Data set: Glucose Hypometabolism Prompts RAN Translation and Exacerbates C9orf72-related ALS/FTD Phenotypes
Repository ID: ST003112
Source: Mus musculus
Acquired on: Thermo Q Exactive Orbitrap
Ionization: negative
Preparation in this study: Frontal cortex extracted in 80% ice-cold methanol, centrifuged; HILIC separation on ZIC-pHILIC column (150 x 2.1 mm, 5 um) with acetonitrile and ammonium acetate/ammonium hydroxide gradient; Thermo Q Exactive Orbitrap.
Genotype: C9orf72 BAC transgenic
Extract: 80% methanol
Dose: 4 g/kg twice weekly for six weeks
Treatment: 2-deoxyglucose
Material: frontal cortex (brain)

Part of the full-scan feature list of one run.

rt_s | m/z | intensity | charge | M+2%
604 | 189.004 | 4.5e5 | 1 | -
605 | 245.043 | 4.3e6 | 1 | 2
605 | 208.934 | 4.1e5 | - | -
605 | 194.906 | 3.8e5 | - | -
607 | 129.019 | 2.3e6 | - | -
607 | 228.993 | 5.7e5 | 1 | -
609 | 297.972 | 1.7e6 | - | -
609 | 126.003 | 1.1e6 | - | -
609 | 319.027 | 4.7e5 | 1 | 7
610 | 466.123 | 6.7e5 | 1 | -
611 | 119.035 | 4.8e6 | - | -
611 | 167.021 | 9.0e5 | 1 | -
613 | 292.036 | 7.0e5 | - | -
613 | 319.078 | 6.6e5 | 1 | -
613 | 130.087 | 6.5e5 | - | -
613 | 337.089 | 6.3e5 | 1 | -
614 | 102.056 | 1.0e7 | - | -
614 | 123.970 | 5.8e5 | - | -
615 | 124.001 | 9.8e5 | - | -
615 | 124.000 | 4.2e5 | - | -
616 | 145.062 | 9.3e7 | 1 | 1
616 | 127.051 | 2.7e6 | - | -
616 | 124.011 | 1.2e6 | - | -
617 | 119.035 | 5.5e6 | - | -
617 | 146.065 | 5.2e6 | 1 | -
617 | 270.076 | 1.8e6 | 1 | 6
617 | 146.059 | 6.9e5 | - | -
617 | 291.131 | 4.5e5 | - | -
619 | 125.006 | 1.8e6 | - | -
619 | 79.957 | 8.5e5 | - | -
619 | 145.057 | 3.8e5 | - | -
620 | 124.007 | 2.3e8 | 1 | 4
620 | 249.022 | 2.6e7 | 1 | 9
620 | 102.056 | 2.0e7 | 1 | -
620 | 125.010 | 5.4e6 | 1 | 5
620 | 499.051 | 2.8e6 | 1 | 18
620 | 298.023 | 1.1e6 | - | -
620 | 624.065 | 9.5e5 | 1 | 23
620 | 271.004 | 8.3e5 | 1 | 11
620 | 125.004 | 7.6e5 | - | -
